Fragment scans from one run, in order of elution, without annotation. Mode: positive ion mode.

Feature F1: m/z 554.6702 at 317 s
30-100%: m/z 133.0900,177.1166,437.2466,525.3035,481.2721
10-30%: m/z 393.2218,305.1655,111.0476,137.0634,134.0924,277.1034,349.1911,508.2990,251.0902

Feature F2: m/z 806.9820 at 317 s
30-100%: m/z 133.0899,177.1165
10-30%: m/z 525.2994,481.2739,393.2188,305.1627,131.0742,437.2458,569.3237,349.1887,225.1143,331.1858,261.1359,551.3054

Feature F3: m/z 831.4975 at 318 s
30-100%: m/z 831.4940
10-30%: m/z 133.0932,828.4877
0-10%: m/z 177.1182,569.3341,828.9890,829.4894,481.2829,393.2209,349.1975,229.1678,217.1162,287.1669,136.0802

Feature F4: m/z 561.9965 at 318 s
30-100%: m/z 561.9947,560.3240,481.2814,393.2278,559.9886,133.0921,525.3105,177.1210
10-30%: m/z 437.2566,349.1986,277.1080,305.1679,482.2867,261.1397

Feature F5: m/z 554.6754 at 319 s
30-100%: m/z 133.0924,177.1194,437.2564,525.3081,481.2853,305.1694,111.0507,91.0509
10-30%: m/z 137.0669,393.2276,423.2303,349.1977,482.2843,526.3162

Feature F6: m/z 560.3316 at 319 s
30-100%: m/z 481.2830,437.2554,525.3092,393.2267,133.0924,349.1992,305.1715,261.1399,482.2913,177.1181,199.1015,438.2551
10-30%: m/z 526.3206,233.0810

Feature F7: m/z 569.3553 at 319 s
30-100%: m/z 133.0930,177.1194,481.2809
10-30%: m/z 525.3066,111.0493,155.0773,437.2527,221.1519,102.0731,277.1075,239.1626,134.0974,178.1274,305.1724

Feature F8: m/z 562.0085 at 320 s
30-100%: m/z 481.2878,562.0002,525.3159,437.2605,177.1221,560.3275,133.0943,393.2302,349.2012,305.1742,261.1448,559.9952
10-30%: m/z 111.0504,155.0783

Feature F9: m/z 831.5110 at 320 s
30-100%: m/z 831.5028,133.0941
10-30%: m/z 177.1206,331.1983,437.2631,828.9992
0-10%: m/z 569.3396,287.1618,283.1777,199.1032,305.1730,134.1010,261.1438,526.3249

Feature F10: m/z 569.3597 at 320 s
30-100%: m/z 133.0944,481.2874,437.2610,349.2015,569.3533,177.1233,525.3181,305.1727,111.0504,393.2285
10-30%: m/z 526.3210,199.1101,155.0784,95.0558

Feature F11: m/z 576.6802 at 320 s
30-100%: m/z 576.6779,481.2885,575.0017,525.3203,574.6694,437.2614,133.0946,393.2311,177.1214
10-30%: m/z 305.1725,233.0831,569.3481,111.0506,349.2023

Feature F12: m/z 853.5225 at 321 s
30-100%: m/z 853.5179
10-30%: m/z 133.0943,177.1213,850.5129
0-10%: m/z 851.0178,437.2538,525.3143,305.1755,613.3741,569.3476,851.5029,175.1094,393.2338,349.2019

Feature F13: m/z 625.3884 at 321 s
30-100%: m/z 468.2699,593.3602,344.1877,469.2729
10-30%: m/z 594.3630,343.1815,301.1679,345.1912
0-10%: m/z 470.2788,622.0535,466.2551,329.1653,595.3616,467.2634

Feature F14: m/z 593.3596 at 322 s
30-100%: m/z 344.1886,343.1802,593.3591
10-30%: m/z 468.2686,345.1917,469.2765,591.3453,470.2825
0-10%: m/z 591.6801,393.2306,481.2851,133.0931,525.3065,569.3395

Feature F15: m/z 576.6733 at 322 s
30-100%: m/z 133.0933,481.2846,576.6672,525.3118,437.2541,574.6633,393.2268,574.9966,569.3391,570.3370,349.1952,482.2830,261.1404,305.1729

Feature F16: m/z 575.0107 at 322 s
30-100%: m/z 133.0926,481.2825,525.3110,569.3375,177.1184,393.2264,437.2558,349.1957,261.1422,438.2603,526.3176
10-30%: m/z 287.1585,305.1676,567.3335

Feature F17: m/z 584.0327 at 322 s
30-100%: m/z 133.0936,177.1187,525.3107,393.2280
10-30%: m/z 437.2554,481.2822,137.0685,569.3392,349.2000,229.1645,113.0655,580.8394,570.3466,261.1392

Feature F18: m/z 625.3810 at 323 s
30-100%: m/z 468.2642,593.3530,344.1836,594.3575,469.2685
10-30%: m/z 301.1638,343.1756,345.1866
0-10%: m/z 329.1604,595.3597,470.2706,622.0480,289.1650,302.1702

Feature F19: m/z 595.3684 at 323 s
30-100%: m/z 470.2801,595.3682,344.1834,345.1907
10-30%: m/z 471.2829,343.1756,593.3525,346.1945,468.2644
0-10%: m/z 469.2693,472.2853,166.0920,180.1076,285.1679

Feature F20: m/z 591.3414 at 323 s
30-100%: m/z 344.1838,343.1768,470.2802,345.1907
10-30%: m/z 469.2702,468.2639,591.3354
0-10%: m/z 525.3060,589.6701,481.2755,589.3326,437.2479,466.2517,133.0900

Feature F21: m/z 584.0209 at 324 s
30-100%: m/z 133.0908,177.1177,525.3019,437.2500,481.2743,393.2248,569.3329,349.1931,155.0750
10-30%: m/z 137.0643,229.1613,166.0939,199.1052,305.1675

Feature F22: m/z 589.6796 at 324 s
30-100%: m/z 344.1841,343.1759
10-30%: m/z 468.2655,469.2715
0-10%: m/z 133.0903,481.2768,525.3047,437.2518,345.1880,393.2199,467.2599,569.3336,470.2752,305.1680

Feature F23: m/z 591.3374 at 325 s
30-100%: m/z 470.2761,345.1886,344.1801
10-30%: m/z 343.1728
0-10%: m/z 166.0909,469.2681,468.2596,180.1052,591.3306,303.1771,471.2778

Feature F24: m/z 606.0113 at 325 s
30-100%: m/z 606.0051,481.2757,393.2168,604.3349,525.2991,603.9981,569.3287,437.2456
10-30%: m/z 133.0899,177.1129,305.1642,570.3321,321.1312,349.1911

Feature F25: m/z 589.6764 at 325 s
30-100%: m/z 344.1799,343.1739
10-30%: m/z 470.2760,345.1867,468.2579,469.2665
0-10%: m/z 525.2980,133.0893,481.2706,177.1167,589.6688,271.1527,437.2447,569.3265

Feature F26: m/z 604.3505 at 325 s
30-100%: m/z 437.2476,525.2974,481.2727,177.1165,305.1655,133.0906,569.3302,482.2763,233.0792,349.1911,526.3033,199.1006,178.1229
10-30%: m/z 394.2211

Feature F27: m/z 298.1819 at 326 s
30-100%: m/z 285.1618,166.0876,213.1417,180.1036,212.1320,126.0936,152.0741,211.1264,225.1389,271.1508,286.1665,178.0884
10-30%: m/z 272.1551,199.1242

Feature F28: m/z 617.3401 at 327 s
30-100%: m/z 617.3381,492.2521,133.0869,327.1705,202.0862,367.1659,481.2671,315.1703,569.3195,190.0855,493.2552
10-30%: m/z 177.1128,148.0744,393.2161

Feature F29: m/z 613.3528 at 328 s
30-100%: m/z 133.0857,525.2877,437.2400,177.1130,481.2603,393.2082,569.3132,111.0445,595.3436
10-30%: m/z 261.1298,305.1584,243.1201,508.2155,482.2668

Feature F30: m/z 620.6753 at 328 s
30-100%: m/z 620.6715,133.0868,618.6611,525.2895,481.2630,569.3137,437.2353,166.0895,613.3428,315.1697,393.2119,327.1758,618.9957,492.2387

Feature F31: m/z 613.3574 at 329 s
30-100%: m/z 133.0868,177.1098
10-30%: m/z 525.2855,569.3123,481.2517,113.0596,468.2465,155.0678,111.0428,221.1411,437.2319,305.1511,492.2423,243.1232

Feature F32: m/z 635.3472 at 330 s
30-100%: m/z 133.0869,635.3424,525.2861,633.3391,569.3075,437.2303,633.6573,481.2595,526.2829,349.1803,144.0731,613.3423,307.1635,326.1584

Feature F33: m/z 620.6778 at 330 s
30-100%: m/z 593.3306,133.0852,393.2057,344.1691,540.0044,481.2573,468.2465,437.2335,349.1789,569.3122,618.3282,299.1333,305.1545,466.2313

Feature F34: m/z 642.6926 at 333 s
30-100%: m/z 133.0827,177.1098,305.1486,120.0789,569.2988
10-30%: m/z 525.2789,393.2057,233.0630,437.2266,261.1185,613.3184,611.3069,593.3138,141.0959

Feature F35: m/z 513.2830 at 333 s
30-100%: m/z 133.0831,177.1097,102.0663,124.0791
10-30%: m/z 221.1354,146.0913,144.0740,437.2184,349.1823,199.0927,155.0962,175.0923,207.0503,166.0839

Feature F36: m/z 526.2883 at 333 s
30-100%: m/z 144.0734,177.1072,133.0829,233.0661,166.0872,174.0674,218.0964,120.0803,232.1213
10-30%: m/z 122.0577,391.1810,205.0845,138.0323,463.2469

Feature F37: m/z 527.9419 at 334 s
30-100%: m/z 177.1081,133.0814,527.9363,221.1271,233.0616,526.2654,188.0971,525.2763,147.0343,166.0820
10-30%: m/z 102.0648,401.1683,123.0385,144.0703

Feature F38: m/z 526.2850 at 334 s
30-100%: m/z 177.1062,133.0819,188.0960,102.0649,166.0827
10-30%: m/z 178.1102,210.1082,144.0751,120.0745,393.1957,233.0586,295.1327,419.2130,138.0259

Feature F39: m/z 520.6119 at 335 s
30-100%: m/z 133.0816,102.0653,177.1062
10-30%: m/z 124.0763,146.0879,166.0812,178.1107,221.1316,120.0789,168.0990,341.2213,304.1256,189.0309,398.2209

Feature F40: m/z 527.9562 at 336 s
30-100%: m/z 133.0823,177.1057,124.0767,102.0664,144.0744
10-30%: m/z 526.2781,221.1307,146.0878,437.2130,155.0966,481.2369,525.2696,134.0857,117.0567

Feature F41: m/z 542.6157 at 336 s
30-100%: m/z 133.0817,542.6138,144.0710,177.1049,166.0830,233.0603,102.0655,540.9399,188.0967
10-30%: m/z 277.0895,221.1300,540.6077,210.1083,159.0819

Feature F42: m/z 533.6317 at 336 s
30-100%: m/z 177.1061,133.0818,166.0801,144.0736,102.0662,196.0826,437.2198,139.0454
10-30%: m/z 135.0987,131.0644,124.0775,178.1072,117.0882,145.0731

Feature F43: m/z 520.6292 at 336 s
30-100%: m/z 133.0825,177.1090,124.0748,102.0662
10-30%: m/z 115.0695,193.0621,397.1226,146.0907,342.2172,209.0784,139.0454,284.1490,291.1630,291.0797

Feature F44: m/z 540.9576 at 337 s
30-100%: m/z 133.0820,177.1066,144.0727,124.0782
10-30%: m/z 221.1276,166.0839,102.0636,199.0880,211.1009,136.0601,182.0476,349.1670,481.2471,175.0780

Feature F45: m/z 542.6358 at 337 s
30-100%: m/z 133.0849,144.0758,177.1079
10-30%: m/z 124.0791,188.1026,102.0659,540.6128,146.0901,138.0306,393.1932,166.0862,111.0708,349.1768,229.1460

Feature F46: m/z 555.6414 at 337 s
30-100%: m/z 133.0842,166.0875,144.0744,177.1078,221.1316,196.0776,102.0645,137.0612
10-30%: m/z 188.0986,124.0782,210.1144,160.0407,139.0285,254.1364

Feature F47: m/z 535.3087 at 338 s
30-100%: m/z 133.0842,177.1065
10-30%: m/z 102.0671,124.0795,134.0869,155.0965
0-10%: m/z 131.0571,168.1011,146.0907,137.0592,221.1303,153.0774,117.0911,188.0983

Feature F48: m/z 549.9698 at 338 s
30-100%: m/z 177.1068,133.0845,144.0739,221.1334,102.0657,188.0996,375.2001,166.0867
10-30%: m/z 174.0723,481.2541,152.0574,227.0772,131.0738,146.0924

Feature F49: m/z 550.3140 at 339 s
30-100%: m/z 133.0836,177.1096,102.0670,124.0783
10-30%: m/z 144.0732,166.0871,146.0912,159.1011,168.1011,137.0571,111.0686,221.1335,182.0551,155.0986

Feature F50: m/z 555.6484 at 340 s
30-100%: m/z 133.0844,177.1096,144.0771,102.0669,166.0862,120.0780,124.0782,146.0930
10-30%: m/z 188.0974,265.1595,393.2004,221.1387,525.2857,349.1759

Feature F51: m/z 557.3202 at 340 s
30-100%: m/z 133.0842,177.1100,144.0761,102.0680,124.0793
10-30%: m/z 146.0921,155.0969,168.0971,221.1381,166.0910,481.2547,177.0582,287.1452,555.3069

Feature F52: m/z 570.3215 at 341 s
30-100%: m/z 177.1091,133.0857,166.0883,146.0941,144.0764
10-30%: m/z 254.1398,221.1353,102.0663,188.1001,331.1651,233.0671,437.2317,375.2016,124.0807

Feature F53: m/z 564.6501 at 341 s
30-100%: m/z 133.0843,177.1116,144.0753
10-30%: m/z 102.0669,146.0913,166.0879,124.0800,180.0999,221.1349,155.0795,287.1468,210.1119,160.0495
0-10%: m/z 309.1551

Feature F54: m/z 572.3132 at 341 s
30-100%: m/z 133.0851,177.1100,124.0788,144.0783,572.3088,569.9647,102.0670
10-30%: m/z 146.0891,221.1359,166.0876,180.0988,526.2972,331.1719,160.0424

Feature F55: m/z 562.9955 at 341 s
30-100%: m/z 133.0853,102.0668,124.0788,177.1089
10-30%: m/z 155.0955,146.0934,166.0894,168.1068,137.0595,144.0762,221.1343,174.0649,331.1645,254.1416

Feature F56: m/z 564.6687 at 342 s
30-100%: m/z 133.0851,102.0686,177.1102
10-30%: m/z 146.0913,144.0764,159.1003,155.0964,124.0791
0-10%: m/z 111.0728,136.0737,315.1690,131.0702,422.2405,221.1350

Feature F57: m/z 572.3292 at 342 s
30-100%: m/z 133.0846,177.1113,144.0759,146.0924,166.0849,102.0684,124.0802
10-30%: m/z 525.2811,175.0944,153.0199,570.3150,180.1021,168.1035,437.2241

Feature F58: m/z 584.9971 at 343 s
30-100%: m/z 133.0857,166.0898,102.0685,177.1102,144.0756
10-30%: m/z 507.2660,146.0923,155.1008,124.0814,188.1016,419.2076,147.0348,131.0693,233.0709

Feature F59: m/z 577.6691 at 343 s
30-100%: m/z 133.0854,177.1098,102.0669,144.0765
10-30%: m/z 155.0961,166.0891,146.0915,124.0798,221.1369,188.1010,210.1137,120.0817,111.0708,131.0617

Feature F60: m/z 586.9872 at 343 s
30-100%: m/z 133.0843,177.1116,144.0756,586.9902,188.1017,166.0870,462.2025,124.0801
10-30%: m/z 221.1354,102.0692,463.2292,584.9745,584.6500,464.2169

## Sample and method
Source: Homo sapiens
MS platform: maXis
Study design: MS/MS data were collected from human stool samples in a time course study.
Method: maXis instrument, MS/MS
Material: stool
Title: Human Stool Study from Human Stool
Keywords: Human, Time Course, Stool
Repository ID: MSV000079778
